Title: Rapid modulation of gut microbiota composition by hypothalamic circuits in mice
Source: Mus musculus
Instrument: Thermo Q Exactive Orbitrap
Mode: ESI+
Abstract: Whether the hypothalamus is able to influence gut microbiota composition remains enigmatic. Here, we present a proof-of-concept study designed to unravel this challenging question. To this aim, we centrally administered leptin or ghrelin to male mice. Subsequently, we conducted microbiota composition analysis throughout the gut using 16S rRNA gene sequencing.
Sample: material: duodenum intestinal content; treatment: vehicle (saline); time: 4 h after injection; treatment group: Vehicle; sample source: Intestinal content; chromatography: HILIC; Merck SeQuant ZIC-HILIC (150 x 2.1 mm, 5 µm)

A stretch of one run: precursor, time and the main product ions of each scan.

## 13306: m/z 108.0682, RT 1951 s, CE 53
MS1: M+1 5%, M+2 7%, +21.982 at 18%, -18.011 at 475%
63.000 (100), 67.042 (42), 82.095 (39)

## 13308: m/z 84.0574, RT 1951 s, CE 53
56.050 (100), 71.031 (30), 75.090 (42)

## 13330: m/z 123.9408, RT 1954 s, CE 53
77.091 (100), 79.055 (30), 120.901 (33)

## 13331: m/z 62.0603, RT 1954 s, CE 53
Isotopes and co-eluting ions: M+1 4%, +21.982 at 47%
62.060 (100)

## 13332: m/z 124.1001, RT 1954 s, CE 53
59.068 (40), 77.031 (33), 77.091 (100), 91.999 (48), 92.004 (73), 110.868 (36)

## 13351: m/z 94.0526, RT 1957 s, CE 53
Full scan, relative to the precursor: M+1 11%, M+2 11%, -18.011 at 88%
52.019 (100), 63.051 (49), 66.051 (48), 67.042 (45), 92.001 (99), 94.052 (55)

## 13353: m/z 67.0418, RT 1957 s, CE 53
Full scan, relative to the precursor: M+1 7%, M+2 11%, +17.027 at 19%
53.945 (100), 56.811 (83)

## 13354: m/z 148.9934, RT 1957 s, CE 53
50.746 (83), 57.887 (100), 59.211 (97)

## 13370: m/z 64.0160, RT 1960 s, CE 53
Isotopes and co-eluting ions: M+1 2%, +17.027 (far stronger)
50.151 (50), 51.645 (47), 64.018 (100)

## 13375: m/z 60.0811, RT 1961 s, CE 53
60.045 (7), 60.081 (100)

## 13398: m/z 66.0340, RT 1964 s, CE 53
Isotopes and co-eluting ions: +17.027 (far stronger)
53.014 (5), 57.133 (5), 66.034 (100)

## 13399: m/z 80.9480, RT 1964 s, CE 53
53.998 (53), 54.034 (100)

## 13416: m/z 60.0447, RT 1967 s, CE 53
60.045 (7), 60.081 (100)

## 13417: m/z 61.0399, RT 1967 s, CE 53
61.040 (65), 61.084 (100)

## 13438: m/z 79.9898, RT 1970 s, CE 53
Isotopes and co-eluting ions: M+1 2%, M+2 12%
58.980 (92), 60.493 (92), 62.872 (91), 63.527 (91), 64.183 (100)

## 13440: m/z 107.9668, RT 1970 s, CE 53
63.000 (100), 67.042 (26)

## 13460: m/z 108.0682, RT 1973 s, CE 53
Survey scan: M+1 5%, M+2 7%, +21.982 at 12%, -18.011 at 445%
63.000 (100), 85.072 (33)

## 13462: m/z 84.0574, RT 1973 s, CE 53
56.050 (100), 63.929 (30)

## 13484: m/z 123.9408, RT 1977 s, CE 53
59.068 (31), 62.808 (23), 77.092 (100), 84.148 (25)

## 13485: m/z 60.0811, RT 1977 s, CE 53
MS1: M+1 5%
54.144 (100)

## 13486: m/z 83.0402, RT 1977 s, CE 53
60.387 (93), 69.664 (95), 79.079 (100)

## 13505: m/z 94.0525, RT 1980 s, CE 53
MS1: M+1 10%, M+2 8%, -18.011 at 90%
51.711 (71), 60.214 (95), 62.740 (87), 86.723 (100)

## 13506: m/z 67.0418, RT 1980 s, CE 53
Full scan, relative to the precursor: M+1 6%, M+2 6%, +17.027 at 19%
66.034 (79), 67.029 (100)

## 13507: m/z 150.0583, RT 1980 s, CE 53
56.050 (100), 58.068 (26), 61.011 (85), 92.003 (93), 104.053 (59), 133.032 (38)

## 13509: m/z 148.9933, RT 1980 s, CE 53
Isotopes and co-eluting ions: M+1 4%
52.239 (51), 56.513 (50), 61.552 (56), 92.004 (100), 107.967 (67), 127.730 (59), 131.981 (61)
